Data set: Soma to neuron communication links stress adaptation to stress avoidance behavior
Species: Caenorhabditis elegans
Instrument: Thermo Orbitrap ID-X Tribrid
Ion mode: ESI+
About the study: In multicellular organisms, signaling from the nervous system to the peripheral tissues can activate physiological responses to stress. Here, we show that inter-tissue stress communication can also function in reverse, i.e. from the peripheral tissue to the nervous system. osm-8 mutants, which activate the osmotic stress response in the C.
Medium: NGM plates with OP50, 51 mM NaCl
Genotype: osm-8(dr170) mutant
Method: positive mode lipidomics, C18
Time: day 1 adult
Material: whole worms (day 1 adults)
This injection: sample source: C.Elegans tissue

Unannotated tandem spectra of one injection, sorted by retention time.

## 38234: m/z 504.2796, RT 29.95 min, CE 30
strong (>30%): 88.112 94.872 102.127 248.315 394.060

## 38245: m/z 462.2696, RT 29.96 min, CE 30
strong (>30%): 88.112 102.128 118.035 169.087 256.261

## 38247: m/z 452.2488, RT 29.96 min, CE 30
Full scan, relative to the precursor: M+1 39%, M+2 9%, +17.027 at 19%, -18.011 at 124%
strong (>30%): 50.363 83.861 86.420 99.044 123.042 344.296

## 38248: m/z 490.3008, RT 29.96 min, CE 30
strong (>30%): 59.060 88.112 97.065
medium (5-30%): 56.966 72.968 101.010 145.188 155.106 233.949

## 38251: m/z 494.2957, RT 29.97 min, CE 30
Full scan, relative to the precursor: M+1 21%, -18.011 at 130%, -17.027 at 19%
strong (>30%): 52.649 67.312 96.527 97.065 99.044 118.752

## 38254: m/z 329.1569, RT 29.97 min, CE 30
strong (>30%): 52.010 86.142 197.080 198.663 329.159

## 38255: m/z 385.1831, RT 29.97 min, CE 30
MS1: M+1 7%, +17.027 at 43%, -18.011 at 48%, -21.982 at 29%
strong (>30%): 88.112 97.065 102.126 137.057

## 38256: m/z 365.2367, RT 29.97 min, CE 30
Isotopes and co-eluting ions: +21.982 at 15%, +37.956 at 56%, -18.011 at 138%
strong (>30%): 54.089 62.197 150.048 150.064 169.296 197.560 244.200

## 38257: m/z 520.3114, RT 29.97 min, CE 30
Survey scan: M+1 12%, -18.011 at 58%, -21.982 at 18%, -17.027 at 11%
strong (>30%): 59.060 88.112 97.064 99.044 113.060 401.813 418.311

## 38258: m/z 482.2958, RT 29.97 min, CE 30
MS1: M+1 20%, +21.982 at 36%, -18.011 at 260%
strong (>30%): 65.098 96.905 113.997 195.001 214.850 230.148 338.685 461.312 461.498 477.159

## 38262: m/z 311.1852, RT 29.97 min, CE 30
strong (>30%): 123.079 132.169 230.778 311.185

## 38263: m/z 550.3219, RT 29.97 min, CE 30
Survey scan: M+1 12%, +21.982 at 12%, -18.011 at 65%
strong (>30%): 59.946 64.880 71.680 105.227 496.850

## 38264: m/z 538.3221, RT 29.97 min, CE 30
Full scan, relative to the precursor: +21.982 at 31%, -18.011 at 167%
strong (>30%): 87.194 118.084 466.177

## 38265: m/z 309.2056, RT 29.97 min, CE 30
strong (>30%): 57.835 62.166 81.846 123.080 163.572

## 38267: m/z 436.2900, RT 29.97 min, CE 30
strong (>30%): 97.064 127.110 149.985 231.020 296.091

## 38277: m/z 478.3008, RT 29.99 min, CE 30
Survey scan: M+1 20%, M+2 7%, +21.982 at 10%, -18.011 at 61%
strong (>30%): 97.065 99.044 245.854 251.133 395.378 418.083 431.707

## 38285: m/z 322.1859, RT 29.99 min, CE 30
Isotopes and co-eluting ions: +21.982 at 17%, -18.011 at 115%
strong (>30%): 99.044 107.971 136.873 203.261

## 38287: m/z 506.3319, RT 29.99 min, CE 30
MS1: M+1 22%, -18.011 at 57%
strong (>30%): 68.003 88.112 97.065 123.080

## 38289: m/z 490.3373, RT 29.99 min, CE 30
strong (>30%): 59.060 76.951 88.112 99.044 101.060 238.015 372.146 452.112

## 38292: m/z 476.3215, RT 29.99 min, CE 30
strong (>30%): 70.994 74.096 88.932 97.064 152.091

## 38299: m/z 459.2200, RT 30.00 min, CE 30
strong (>30%): 51.689 65.036 67.329 75.523 85.389 123.042 255.997 329.572 407.586

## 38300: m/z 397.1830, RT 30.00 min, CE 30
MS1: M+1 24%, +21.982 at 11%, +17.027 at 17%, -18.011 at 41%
strong (>30%): 62.918 64.014 82.906 193.065 196.986 272.737 335.784 342.816

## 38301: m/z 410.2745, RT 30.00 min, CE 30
strong (>30%): 69.070 69.964 101.060 129.765 150.562
